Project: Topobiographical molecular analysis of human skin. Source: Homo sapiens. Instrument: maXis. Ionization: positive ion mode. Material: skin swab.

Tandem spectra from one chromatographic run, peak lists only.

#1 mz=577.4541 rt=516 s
	577.4468 | 1000
	574.4143 | 17
	572.4174 | 28
	571.9067 | 45
	571.4088 | 57
	570.4376 | 34
	569.9347 | 73
	569.4341 | 223
	568.9339 | 284
	539.9100 | 19
	480.3861 | 18
	405.3179 | 22
	357.2797 | 20
	347.2768 | 19
	328.2654 | 21
	301.2192 | 18
	299.2409 | 43
	298.7362 | 33
	291.2175 | 17
	289.2358 | 24
	270.2209 | 23
	269.7169 | 35
	233.1745 | 23
	231.1943 | 33
	174.1557 | 20
	173.1530 | 122
	117.0905 | 37
	115.1111 | 44

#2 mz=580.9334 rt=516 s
	580.9254 | 706
	578.9537 | 327
	578.4518 | 712
	577.9477 | 1000
	577.4462 | 647
	572.4113 | 104
	571.9131 | 226
	571.4081 | 376
	570.4324 | 155
	569.9354 | 455
	569.4376 | 356
	568.9351 | 207
	347.2790 | 104
	327.7600 | 137
	299.2389 | 84
	298.7375 | 100
	272.1971 | 97
	270.2208 | 80
	269.7198 | 146
	243.1727 | 104
	233.1727 | 175
	232.1990 | 152
	231.1944 | 169
	214.1546 | 119
	175.1314 | 80
	173.1524 | 373
	117.0888 | 178
	115.1118 | 189

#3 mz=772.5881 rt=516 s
	772.5772 | 1000
	764.0740 | 97
	763.5630 | 111
	500.3826 | 87
	473.3687 | 171
	472.8820 | 101
	443.8539 | 117
	414.8189 | 138
	363.1423 | 87
	347.2799 | 111
	330.2484 | 87
	327.7580 | 366
	319.1796 | 91
	308.2476 | 148
	298.7349 | 352
	291.2144 | 181
	289.2396 | 191
	270.2246 | 84
	269.7183 | 141
	243.1744 | 144
	233.1752 | 423
	231.1956 | 450
	219.1220 | 84
	174.1576 | 185
	173.1538 | 701
	117.0880 | 319
	116.1115 | 84
	115.1128 | 228

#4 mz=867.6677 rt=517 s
	867.6577 | 1000
	865.6109 | 49
	864.2318 | 73
	860.1686 | 60
	785.5513 | 58
	429.2861 | 41
	399.2752 | 38
	375.1978 | 46
	349.2610 | 44
	292.2184 | 52
	291.2119 | 49
	290.2384 | 38
	256.2317 | 46
	255.2293 | 85
	249.2057 | 36
	233.1731 | 58
	231.1939 | 82
	227.1995 | 73
	226.7747 | 41
	200.1737 | 38
	185.1181 | 36
	175.1307 | 104
	173.1534 | 180
	147.1036 | 36
	125.0944 | 39
	123.9430 | 36
	117.0882 | 52
	115.1098 | 103

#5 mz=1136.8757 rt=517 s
	1136.8617 | 1000
	1134.0544 | 20
	1130.0448 | 15
	1120.8612 | 13
	1119.8416 | 18
	1105.8707 | 23
	950.5923 | 22
	912.5350 | 20
	874.5436 | 25
	850.8706 | 25
	758.5065 | 31
	582.4100 | 21
	405.3188 | 15
	378.0918 | 25
	365.1685 | 20
	347.2852 | 15
	277.1779 | 22
	231.1957 | 35
	217.1694 | 22
	203.0957 | 22
	185.8927 | 19
	184.0594 | 19
	173.1532 | 37
	115.1080 | 29

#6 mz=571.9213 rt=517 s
	569.9354 | 546
	569.4357 | 895
	568.9332 | 764
	405.3162 | 275
	371.2412 | 113
	357.2838 | 105
	347.2811 | 123
	327.7591 | 202
	308.2430 | 103
	301.2183 | 178
	299.2427 | 178
	298.7395 | 168
	291.2201 | 137
	272.1972 | 202
	270.2195 | 115
	269.7185 | 295
	243.1747 | 323
	241.1976 | 226
	233.1725 | 404
	231.1936 | 459
	214.1558 | 329
	185.1350 | 135
	176.1337 | 129
	175.1329 | 166
	174.1540 | 176
	173.1524 | 1000
	117.0900 | 353
	115.1104 | 525

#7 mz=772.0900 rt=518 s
	772.0790 | 1000
	473.3597 | 101
	463.3654 | 66
	429.2845 | 61
	424.3309 | 64
	386.2981 | 83
	385.7954 | 90
	365.7943 | 96
	358.2904 | 66
	357.2811 | 81
	356.7793 | 125
	349.2546 | 59
	347.2802 | 103
	330.2324 | 75
	329.2675 | 61
	328.2675 | 75
	327.7581 | 94
	299.2366 | 66
	298.7367 | 134
	290.2387 | 90
	289.2365 | 72
	270.7202 | 57
	269.7184 | 285
	231.1933 | 362
	173.1522 | 439
	117.0917 | 127
	115.1091 | 164
	102.0650 | 59

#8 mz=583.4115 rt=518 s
	583.4052 | 412
	581.4285 | 226
	580.9277 | 590
	580.4271 | 1000
	579.9249 | 613
	572.9180 | 49
	572.4145 | 94
	571.9119 | 187
	571.4111 | 97
	429.2828 | 34
	388.2787 | 24
	371.2403 | 21
	330.7367 | 32
	301.7190 | 24
	301.2165 | 67
	289.2347 | 32
	272.6975 | 50
	272.1973 | 49
	243.1760 | 68
	233.1735 | 43
	231.1950 | 50
	214.1537 | 101
	185.1328 | 41
	173.1518 | 127
	117.0907 | 36
	115.1109 | 71

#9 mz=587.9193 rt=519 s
	587.9108 | 1000
	586.0885 | 89
	585.4456 | 72
	584.9441 | 78
	584.4156 | 89
	583.4600 | 78
	582.9485 | 244
	580.7603 | 115
	580.4001 | 166
	579.8926 | 233
	579.3977 | 285
	579.1061 | 105
	467.8803 | 59
	405.3203 | 72
	368.2370 | 63
	341.7762 | 61
	309.2053 | 126
	251.1599 | 89
	231.1945 | 109
	222.1401 | 59
	173.1555 | 74
	115.1118 | 144

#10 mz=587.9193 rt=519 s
	587.9116 | 1000
	586.1006 | 46
	584.9551 | 62
	584.9124 | 65
	583.4585 | 40
	582.9526 | 227
	580.4054 | 128
	579.9012 | 143
	579.3979 | 216
	568.9312 | 68
	484.3770 | 43
	309.7080 | 39
	298.7368 | 54
	289.2388 | 51
	280.1805 | 60
	251.1625 | 66
	241.2036 | 49
	233.1732 | 79
	231.1936 | 76
	185.1372 | 48
	173.1525 | 213
	117.0892 | 78
	115.1107 | 100

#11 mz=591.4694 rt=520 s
	591.4633 | 1000
	589.8835 | 29
	589.4103 | 33
	588.9136 | 88
	588.4123 | 99
	587.9153 | 48
	584.4671 | 11
	583.9495 | 14
	583.4511 | 91
	582.9477 | 76
	580.8948 | 13
	580.4006 | 27
	579.9026 | 21
	579.3967 | 25
	569.9233 | 13
	569.4317 | 12
	568.9352 | 36
	298.7366 | 16
	291.2134 | 13
	289.2377 | 19
	231.1941 | 26
	174.1557 | 18
	173.1526 | 62
	117.0914 | 30
	115.1095 | 40
	101.0972 | 16

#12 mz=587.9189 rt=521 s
	587.9108 | 1000
	586.0997 | 46
	584.9065 | 84
	584.4066 | 129
	583.9485 | 45
	583.9030 | 78
	583.4464 | 65
	582.9500 | 148
	582.3948 | 39
	580.7549 | 77
	580.3970 | 70
	579.8983 | 135
	579.4002 | 290
	569.4364 | 36
	568.9193 | 42
	365.1437 | 36
	289.2341 | 46
	272.1926 | 42
	249.0568 | 35
	233.1736 | 55
	231.1949 | 115
	222.1421 | 46
	215.1594 | 37
	174.1537 | 43
	173.1529 | 188
	116.1126 | 35
	115.1102 | 97

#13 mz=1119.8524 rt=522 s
	867.2327 | 66
	785.5297 | 73
	696.5503 | 94
	581.4251 | 85
	544.3029 | 76
	407.3020 | 103
	405.3146 | 91
	366.2937 | 106
	349.2534 | 94
	348.2805 | 103
	347.2731 | 109
	305.2376 | 66
	291.2153 | 133
	289.2346 | 227
	250.2127 | 88
	233.1740 | 163
	232.1955 | 97
	231.1930 | 607
	193.0790 | 60
	191.1672 | 69
	176.1382 | 63
	175.1276 | 88
	174.1580 | 94
	173.1522 | 1000
	118.0929 | 124
	117.0888 | 115
	116.1115 | 60
	115.1098 | 172

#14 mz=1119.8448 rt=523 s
	1010.4113 | 100
	987.7758 | 100
	784.4813 | 105
	688.5240 | 100
	541.3797 | 84
	463.3411 | 121
	423.3482 | 105
	405.3185 | 297
	365.2857 | 125
	349.2512 | 105
	348.2792 | 84
	347.2802 | 121
	317.2182 | 84
	291.2113 | 84
	289.2355 | 205
	249.2076 | 151
	233.1783 | 121
	232.1946 | 138
	231.1922 | 439
	191.1607 | 100
	174.1566 | 88
	173.1526 | 1000
	159.1326 | 105
	157.1237 | 100
	155.0992 | 92
	117.0882 | 176
	116.1186 | 117
	115.1107 | 100

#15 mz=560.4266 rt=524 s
	523.3815 | 51
	465.3417 | 54
	425.3078 | 30
	408.2992 | 40
	407.2987 | 101
	349.2583 | 162
	347.2764 | 43
	291.2148 | 190
	290.2255 | 29
	289.2376 | 63
	262.1961 | 47
	234.1775 | 52
	233.1738 | 403
	232.1901 | 53
	231.1938 | 219
	203.1649 | 33
	176.1342 | 66
	175.1317 | 321
	174.1523 | 75
	173.1527 | 1000
	173.1163 | 48
	159.1379 | 36
	157.1221 | 39
	117.0900 | 335
	116.1140 | 52
	115.1114 | 300
	115.0752 | 63
	101.0948 | 55

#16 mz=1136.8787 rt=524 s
	1136.8624 | 1000
	1134.8363 | 8
	1120.8309 | 13
	1119.8444 | 8
	1108.1853 | 5
	812.1803 | 5
	732.1014 | 6
	653.4102 | 6
	542.3889 | 5
	434.9502 | 6
	406.3217 | 5
	405.3192 | 8
	348.2833 | 9
	347.2784 | 7
	292.2218 | 6
	290.2410 | 6
	247.1839 | 6
	233.1726 | 22
	232.1951 | 8
	231.1933 | 18
	175.1325 | 9
	173.1541 | 30
	159.1364 | 10
	157.1178 | 6
	117.0914 | 26
	115.1114 | 28
	101.0974 | 6
	99.0803 | 6

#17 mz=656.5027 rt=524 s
	654.9666 | 632
	654.4611 | 653
	653.9645 | 1000
	652.9916 | 253
	652.7294 | 284
	648.9768 | 347
	648.4933 | 442
	647.9858 | 558
	646.9669 | 253
	593.7563 | 253
	590.8773 | 400
	583.3970 | 442
	582.9026 | 390
	582.4024 | 284
	443.3060 | 337
	407.3082 | 253
	311.7325 | 295
	290.7197 | 242
	264.1832 | 242
	262.1416 | 263
	259.1373 | 305
	251.2043 | 242
	233.1776 | 516
	175.1309 | 390
	157.1207 | 779
	117.0890 | 358
	115.1079 | 242
	115.0753 | 495

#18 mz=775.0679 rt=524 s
	775.0576 | 197
	773.0795 | 289
	772.5833 | 1000
	772.0792 | 633
	582.3985 | 66
	543.3817 | 76
	414.8116 | 67
	385.7884 | 55
	371.2328 | 56
	359.2583 | 66
	356.7792 | 98
	347.2775 | 104
	327.7595 | 61
	307.7506 | 55
	299.2414 | 110
	298.7353 | 85
	289.2344 | 126
	272.1979 | 84
	270.2165 | 104
	269.7175 | 97
	243.1747 | 51
	233.1736 | 212
	232.1995 | 72
	231.1961 | 350
	175.1309 | 63
	173.1523 | 445
	117.0911 | 156
	115.1107 | 237

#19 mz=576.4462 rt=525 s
	576.4404 | 65
	571.9127 | 69
	571.4117 | 170
	570.4371 | 38
	569.9355 | 226
	569.4358 | 641
	568.9329 | 1000
	385.8025 | 52
	356.7786 | 57
	347.2763 | 26
	328.2625 | 25
	327.7585 | 43
	301.2162 | 37
	299.2422 | 35
	298.7390 | 74
	289.2348 | 50
	272.1953 | 30
	270.2193 | 40
	269.7184 | 129
	243.1751 | 41
	234.1753 | 28
	233.1728 | 64
	231.1943 | 112
	214.1542 | 31
	175.1326 | 51
	173.1533 | 336
	117.0903 | 161
	115.1113 | 151

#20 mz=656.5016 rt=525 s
	656.4938 | 1000
	654.9748 | 126
	654.4484 | 51
	653.9626 | 96
	653.5260 | 42
	653.4611 | 49
	649.9948 | 71
	648.9785 | 47
	648.4826 | 93
	647.9816 | 49
	583.4045 | 44
	582.8945 | 51
	582.3965 | 108
	443.2960 | 51
	408.3162 | 44
	382.2745 | 56
	365.1396 | 56
	348.7610 | 45
	325.2071 | 42
	319.7482 | 57
	269.7249 | 44
	262.2044 | 49
	243.1714 | 42
	198.1313 | 40
	157.1239 | 94
	129.0884 | 57
	117.0896 | 40
	115.0765 | 47

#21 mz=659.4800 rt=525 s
	659.4735 | 877
	657.4960 | 638
	656.9983 | 908
	656.4926 | 1000
	650.9530 | 127
	650.4723 | 150
	648.9866 | 146
	648.4846 | 277
	647.9792 | 242
	583.4100 | 146
	582.9055 | 108
	560.9363 | 108
	551.3181 | 96
	495.2730 | 154
	447.2808 | 131
	437.2589 | 88
	408.3081 | 112
	401.2924 | 92
	357.7712 | 92
	322.7129 | 100
	235.1683 | 92
	234.1845 | 123
	233.1765 | 154
	211.1238 | 92
	206.1387 | 104
	158.1223 | 135
	157.1207 | 315
	117.0923 | 92

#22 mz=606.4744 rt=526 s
	606.4680 | 1000
	603.4116 | 48
	601.4138 | 50
	600.9260 | 81
	600.4323 | 143
	598.9551 | 87
	598.4561 | 114
	597.9545 | 259
	564.4589 | 35
	485.3713 | 48
	429.2808 | 44
	407.3041 | 42
	386.2992 | 36
	371.2325 | 51
	327.7563 | 45
	298.7346 | 82
	291.2124 | 34
	283.2594 | 40
	232.1972 | 45
	231.1913 | 47
	195.1286 | 32
	175.1322 | 48
	173.1529 | 80
	171.1371 | 50
	146.1118 | 32
	145.1162 | 37
	117.0919 | 42
	116.1150 | 45

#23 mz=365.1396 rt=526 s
	365.1345 | 1000
	243.0987 | 27
	226.9472 | 23
	218.0843 | 25
	197.0998 | 26
	189.0393 | 26
	158.9608 | 53

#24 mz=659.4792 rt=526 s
	659.4739 | 730
	657.4911 | 450
	656.9944 | 604
	656.4935 | 1000
	655.4258 | 106
	648.4819 | 172
	647.9778 | 258
	628.1123 | 80
	625.9566 | 66
	552.3334 | 77
	551.3339 | 83
	547.3591 | 72
	502.8671 | 80
	495.2672 | 255
	437.6744 | 69
	349.2624 | 103
	322.2267 | 69
	291.2246 | 66
	290.7232 | 138
	283.2581 | 95
	280.2346 | 69
	233.1736 | 146
	177.1131 | 80
	173.1508 | 75
	158.1230 | 123
	157.1207 | 186
	117.0881 | 89
	116.0772 | 77

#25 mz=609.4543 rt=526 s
	609.4471 | 910
	607.4718 | 707
	606.9678 | 924
	606.4645 | 1000
	600.9344 | 90
	600.4356 | 200
	598.9604 | 95
	598.4538 | 514
	597.9510 | 395
	465.3408 | 71
	369.2522 | 83
	327.7573 | 100
	299.2408 | 81
	298.7429 | 79
	272.1971 | 88
	270.2214 | 105
	269.7159 | 95
	255.1554 | 76
	243.1681 | 107
	234.1741 | 90
	233.1718 | 148
	231.1962 | 217
	214.1557 | 69
	203.1623 | 74
	175.1335 | 131
	173.1533 | 269
	117.0917 | 81
	115.1095 | 190

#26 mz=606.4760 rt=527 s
	604.5365 | 95
	603.4145 | 79
	600.9355 | 218
	600.4362 | 230
	599.4564 | 87
	598.9557 | 238
	598.4553 | 585
	597.9548 | 1000
	504.3661 | 71
	407.3051 | 62
	328.2654 | 79
	299.2406 | 181
	298.7408 | 228
	291.2148 | 83
	289.2361 | 113
	269.7166 | 173
	255.1553 | 113
	233.1731 | 115
	231.1956 | 131
	214.1518 | 65
	176.1348 | 69
	175.1311 | 95
	174.1567 | 67
	173.1517 | 484
	117.0906 | 260
	116.1141 | 69
	115.1106 | 280

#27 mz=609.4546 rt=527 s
	609.4469 | 847
	607.4694 | 751
	606.9697 | 1000
	606.4690 | 949
	601.9285 | 66
	601.4268 | 45
	600.9372 | 69
	600.4321 | 184
	599.4616 | 68
	598.9573 | 129
	598.4541 | 233
	597.9550 | 411
	563.3695 | 54
	485.3749 | 47
	429.2826 | 60
	385.8080 | 50
	359.2617 | 44
	328.2594 | 47
	327.7586 | 87
	289.2350 | 56
	272.1955 | 49
	269.7195 | 51
	233.1738 | 78
	231.1940 | 139
	175.1306 | 55
	173.1530 | 276
	117.0897 | 83
	115.1126 | 117

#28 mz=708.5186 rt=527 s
	706.4854 | 133
	665.4521 | 106
	664.4566 | 273
	663.4534 | 1000
	608.4081 | 69
	607.3847 | 64
	497.2678 | 122
	496.2702 | 146
	495.2649 | 355
	440.2055 | 130
	439.2019 | 539
	429.3211 | 74
	384.1455 | 162
	383.1388 | 355
	365.1313 | 329
	328.0772 | 77
	327.0757 | 167
	301.2134 | 69
	283.9343 | 61
	272.1956 | 61
	268.1532 | 64
	264.1734 | 66
	252.1630 | 64
	251.0471 | 96
	225.1698 | 69
	215.1378 | 61
	189.1514 | 82
	117.0935 | 77

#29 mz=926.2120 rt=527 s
	926.2022 | 430
	924.5594 | 21
	924.0114 | 110
	923.5580 | 24
	923.0108 | 369
	922.1228 | 23
	922.0112 | 1000
	875.5309 | 23
	802.0415 | 21
	700.8120 | 21
	677.9954 | 21
	429.2825 | 21
	407.2980 | 35
	405.3244 | 29
	347.2756 | 32
	289.2382 | 29
	281.2429 | 24
	267.1612 | 32
	233.1747 | 48
	231.1956 | 32
	175.1305 | 27
	174.1547 | 30
	173.1515 | 172
	137.1363 | 24
	117.0909 | 47
	115.1106 | 76
	115.0747 | 23

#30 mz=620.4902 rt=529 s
	620.4854 | 1000
	618.7949 | 58
	618.5211 | 85
	618.4652 | 63
	618.4362 | 110
	618.1964 | 74
	618.1365 | 81
	617.9136 | 161
	617.7995 | 210
	617.4576 | 226
	616.8822 | 65
	612.9677 | 105
	611.9672 | 83
	608.4056 | 92
	589.9353 | 60
	501.8868 | 60
	359.9480 | 56
	359.2542 | 56
	298.7408 | 81
	269.7178 | 72
	249.2136 | 58
	241.2035 | 60
	233.1719 | 148
	175.1303 | 119
	173.1528 | 221
	117.0910 | 74
	115.1097 | 72
